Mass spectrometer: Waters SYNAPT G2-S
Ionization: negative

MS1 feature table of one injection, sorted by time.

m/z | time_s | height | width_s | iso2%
316.947 | 855 | 2.0e3 | 25 | -
238.931 | 855 | 3.4e2 | 11 | -
292.925 | 856 | 6.4e2 | 17 | -
586.856 | 856 | 5.1e2 | 20 | -
186.930 | 856 | 3.7e2 | 19 | -
452.922 | 858 | 9.2e2 | 18 | -
518.868 | 858 | 7.5e2 | 17 | -
321.857 | 859 | 6.1e2 | 14 | -
520.908 | 860 | 7.7e2 | 18 | -
308.098 | 860 | 3.3e2 | 15 | -
384.934 | 861 | 1.2e3 | 21 | -
544.794 | 864 | 4.6e2 | 7 | -
492.806 | 865 | 3.6e2 | 23 | -
352.859 | 865 | 3.5e2 | 26 | -
167.910 | 866 | 3.8e2 | 7 | -
234.868 | 866 | 3.7e2 | 18 | -
273.879 | 867 | 3.9e2 | 8 | -
409.826 | 870 | 3.7e2 | 7 | -
424.823 | 870 | 3.6e2 | 12 | -
410.823 | 874 | 4.3e2 | 13 | -
341.836 | 875 | 3.8e2 | 22 | -
706.689 | 875 | 3.4e2 | 6 | -
406.827 | 880 | 3.5e2 | 19 | -
560.762 | 881 | 5.7e2 | 29 | -
430.803 | 882 | 7.1e2 | 18 | -
409.823 | 889 | 4.3e2 | 26 | -
362.856 | 892 | 3.9e2 | 9 | -
